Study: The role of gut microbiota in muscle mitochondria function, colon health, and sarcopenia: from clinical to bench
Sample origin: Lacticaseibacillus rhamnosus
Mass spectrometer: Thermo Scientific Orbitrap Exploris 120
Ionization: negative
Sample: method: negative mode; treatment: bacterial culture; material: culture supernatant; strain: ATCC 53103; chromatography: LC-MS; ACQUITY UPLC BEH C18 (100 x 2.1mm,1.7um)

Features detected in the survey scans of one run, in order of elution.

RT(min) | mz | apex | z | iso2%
2.57 | 801.5 | 1.8e5 | - | -
2.57 | 505.2 | 1.3e5 | - | -
2.57 | 304.1 | 9.0e4 | - | -
2.57 | 134.0 | 6.3e4 | - | -
2.58 | 241.1 | 1.4e6 | - | -
2.58 | 222.0 | 3.6e5 | - | -
2.58 | 365.1 | 2.3e5 | - | -
2.58 | 579.3 | 1.7e5 | - | -
2.58 | 269.2 | 1.3e5 | - | -
2.58 | 318.1 | 1.0e5 | - | -
2.60 | 393.2 | 1.1e6 | - | -
2.60 | 224.1 | 1.0e6 | - | -
2.60 | 229.1 | 7.4e5 | - | -
2.60 | 113.0 | 6.4e5 | - | -
2.60 | 434.2 | 4.4e5 | - | -
2.60 | 106.0 | 3.0e5 | - | -
2.60 | 538.3 | 2.8e5 | - | -
2.60 | 169.1 | 2.5e5 | - | -
2.60 | 444.1 | 1.8e5 | - | -
2.60 | 421.2 | 1.7e5 | - | -
2.61 | 288.2 | 1.2e6 | 1 | -
2.61 | 257.2 | 1.1e6 | - | -
2.61 | 272.1 | 1.1e6 | - | -
2.61 | 307.1 | 1.1e6 | 1 | -
2.61 | 192.1 | 9.2e5 | - | -
2.61 | 415.2 | 9.1e5 | - | -
2.61 | 210.1 | 8.7e5 | - | -
2.61 | 207.1 | 8.4e5 | - | -
2.61 | 246.1 | 8.1e5 | - | -
2.61 | 142.1 | 7.6e5 | - | -
2.61 | 381.1 | 6.8e5 | - | -
2.61 | 363.1 | 6.7e5 | - | -
2.61 | 235.1 | 6.5e5 | - | -
2.61 | 387.2 | 5.7e5 | - | -
2.61 | 276.1 | 5.1e5 | - | -
2.61 | 397.2 | 4.6e5 | - | -
2.61 | 360.2 | 4.0e5 | - | -
2.61 | 256.1 | 3.8e5 | - | -
2.61 | 506.3 | 3.6e5 | - | -
2.61 | 341.1 | 3.4e5 | - | -
2.61 | 306.1 | 3.4e5 | - | -
2.61 | 279.1 | 3.3e5 | - | -
2.61 | 498.3 | 3.2e5 | - | -
2.61 | 268.1 | 3.1e5 | - | -
2.61 | 376.2 | 3.1e5 | - | -
2.61 | 281.1 | 3.0e5 | - | -
2.61 | 452.2 | 2.9e5 | - | -
2.61 | 237.1 | 2.6e5 | - | -
2.61 | 326.2 | 2.2e5 | - | -
2.61 | 639.3 | 2.0e5 | - | -
2.62 | 269.1 | 1.3e6 | 1 | -
2.62 | 366.1 | 1.2e6 | - | -
2.62 | 251.1 | 1.2e6 | - | -
2.62 | 480.2 | 1.1e6 | - | -
2.62 | 72.0 | 1.0e6 | - | -
2.62 | 523.3 | 9.8e5 | - | -
2.62 | 113.0 | 8.3e5 | - | -
2.62 | 342.2 | 8.2e5 | - | -
2.62 | 538.3 | 6.8e5 | 1 | -
2.62 | 427.2 | 6.7e5 | 1 | -
2.62 | 260.1 | 3.8e5 | - | -
2.62 | 463.3 | 3.2e5 | - | -
2.62 | 512.3 | 3.2e5 | - | -
2.62 | 223.1 | 2.9e5 | - | -
2.62 | 285.1 | 2.8e5 | - | -
2.62 | 411.2 | 2.7e5 | - | -
2.62 | 358.2 | 2.0e5 | - | -
2.62 | 280.1 | 1.6e5 | - | -
2.62 | 521.2 | 1.6e5 | - | -
2.62 | 472.3 | 1.5e5 | - | -
2.62 | 359.1 | 1.4e5 | - | -
2.62 | 456.2 | 1.3e5 | - | -
2.64 | 291.1 | 1.3e6 | - | -
2.64 | 172.0 | 1.1e6 | - | -
2.64 | 390.1 | 6.1e5 | - | -
2.64 | 431.2 | 4.0e5 | - | -
2.65 | 429.2 | 1.3e6 | - | -
2.65 | 255.2 | 6.4e5 | 1 | -
2.65 | 259.1 | 2.9e5 | - | -
2.65 | 281.2 | 2.8e5 | - | -
2.65 | 447.2 | 1.6e5 | - | -
2.66 | 448.2 | 1.0e6 | - | -
2.66 | 508.2 | 9.2e5 | 1 | -
2.66 | 244.1 | 7.3e5 | - | -
2.66 | 200.1 | 5.6e5 | - | -
2.66 | 601.2 | 5.4e5 | - | -
2.66 | 320.1 | 3.9e5 | - | -
2.66 | 248.1 | 3.5e5 | - | -
2.66 | 234.0 | 3.4e5 | - | -
2.66 | 196.1 | 3.3e5 | - | -
2.66 | 380.1 | 2.7e5 | - | -
2.66 | 417.2 | 2.3e5 | - | -
2.66 | 545.2 | 2.2e5 | - | -
2.66 | 361.1 | 2.2e5 | - | -
2.66 | 327.2 | 1.9e5 | - | -
2.66 | 524.2 | 1.8e5 | - | -
2.66 | 444.2 | 1.7e5 | - | -
2.66 | 112.0 | 1.4e5 | - | -
2.67 | 462.2 | 1.4e6 | - | -
2.67 | 343.2 | 1.3e6 | - | -
2.67 | 357.2 | 1.2e6 | - | -
2.67 | 240.1 | 1.2e6 | - | -
2.67 | 128.0 | 1.1e6 | - | -
2.67 | 309.2 | 7.0e5 | - | -
2.67 | 184.1 | 7.0e5 | - | -
2.67 | 455.2 | 6.9e5 | - | -
2.67 | 424.2 | 6.9e5 | - | -
2.67 | 191.0 | 5.9e5 | - | -
2.67 | 526.3 | 5.9e5 | - | -
2.67 | 143.0 | 5.9e5 | - | -
2.67 | 338.2 | 5.6e5 | - | -
2.67 | 149.0 | 4.5e5 | - | -
2.67 | 211.1 | 4.5e5 | - | -
2.67 | 312.2 | 4.4e5 | - | -
2.67 | 199.1 | 4.4e5 | - | -
2.67 | 440.2 | 4.2e5 | - | -
2.67 | 413.2 | 4.1e5 | - | -
2.67 | 220.1 | 4.0e5 | - | -
2.67 | 458.3 | 3.7e5 | - | -
2.67 | 445.2 | 3.6e5 | - | -
2.67 | 454.2 | 3.4e5 | - | -
2.67 | 230.1 | 3.2e5 | - | -
2.67 | 330.2 | 3.2e5 | - | -
2.67 | 457.2 | 2.8e5 | - | -
2.67 | 198.1 | 2.7e5 | - | -
2.67 | 541.3 | 2.4e5 | - | -
2.67 | 208.1 | 2.1e5 | - | -
2.67 | 249.1 | 2.0e5 | - | -
2.67 | 484.3 | 1.6e5 | - | -
2.67 | 271.1 | 1.4e5 | - | -
2.68 | 189.1 | 1.5e6 | - | -
2.68 | 690.4 | 1.3e6 | 1 | -
2.68 | 355.2 | 1.2e6 | 1 | -
2.68 | 316.2 | 1.2e6 | 1 | -
2.68 | 401.2 | 1.1e6 | - | -
2.68 | 263.1 | 9.0e5 | - | -
2.68 | 259.1 | 9.0e5 | - | -
2.68 | 212.1 | 7.7e5 | - | -
2.68 | 228.1 | 6.6e5 | - | -
2.68 | 373.2 | 6.1e5 | - | -
2.68 | 371.2 | 5.7e5 | - | -
2.68 | 437.3 | 4.9e5 | - | -
2.68 | 292.1 | 4.4e5 | - | -
2.68 | 364.2 | 3.7e5 | - | -
2.68 | 238.1 | 3.1e5 | - | -
2.68 | 261.1 | 2.7e5 | - | -
2.68 | 185.1 | 2.3e5 | - | -
2.68 | 435.2 | 2.2e5 | - | -
2.68 | 763.5 | 2.1e5 | - | -
2.68 | 195.1 | 1.7e5 | - | -
2.68 | 86.0 | 1.7e5 | - | -
2.68 | 398.1 | 1.5e5 | - | -
2.68 | 266.1 | 1.4e5 | - | -
2.69 | 157.1 | 8.9e5 | - | -
2.69 | 438.2 | 7.2e5 | 1 | -
2.69 | 255.2 | 6.8e5 | - | -
2.69 | 258.1 | 6.7e5 | - | -
2.69 | 560.3 | 4.2e5 | - | -
2.69 | 441.2 | 3.8e5 | - | -
2.69 | 414.2 | 3.4e5 | - | -
2.69 | 117.0 | 3.3e5 | - | -
2.69 | 636.3 | 3.3e5 | - | -
2.69 | 135.0 | 2.5e5 | - | -
2.70 | 251.1 | 1.4e6 | - | -
2.70 | 245.1 | 5.8e5 | - | -
2.70 | 293.2 | 3.3e5 | - | -
2.71 | 250.1 | 1.0e6 | - | -
2.71 | 126.0 | 8.3e5 | - | -
2.71 | 427.2 | 5.8e5 | - | -
2.71 | 222.1 | 3.6e5 | - | -
2.71 | 409.2 | 2.6e5 | - | -
2.71 | 156.1 | 2.6e5 | - | -
2.71 | 82.0 | 2.2e5 | - | -
2.71 | 446.2 | 2.0e5 | - | -
2.71 | 412.1 | 1.7e5 | - | -
2.71 | 405.2 | 1.5e5 | - | -
2.72 | 243.1 | 5.7e5 | - | -
2.73 | 246.1 | 5.1e5 | - | -
2.73 | 134.0 | 1.1e5 | - | -
2.75 | 74.0 | 1.1e6 | - | -
2.76 | 103.0 | 1.5e6 | 1 | -
2.76 | 268.2 | 7.9e5 | - | -
2.76 | 98.0 | 5.2e5 | - | -
2.76 | 260.1 | 2.0e5 | - | -
2.77 | 340.1 | 1.4e6 | 1 | 11
2.77 | 338.1 | 1.2e6 | - | -
2.77 | 272.1 | 1.1e6 | - | -
2.77 | 207.1 | 8.4e5 | - | -
2.77 | 381.1 | 8.0e5 | - | -
2.77 | 181.1 | 7.1e5 | - | -
2.77 | 379.2 | 6.2e5 | - | -
2.77 | 299.1 | 4.4e5 | - | -
2.77 | 372.1 | 3.8e5 | - | -
2.77 | 247.2 | 3.6e5 | - | -
2.77 | 515.3 | 3.5e5 | - | -
2.77 | 454.2 | 3.2e5 | - | -
2.77 | 559.3 | 2.8e5 | - | -
2.77 | 488.2 | 2.3e5 | - | -
2.77 | 410.1 | 6.3e4 | - | -
2.78 | 398.2 | 1.4e6 | 1 | -
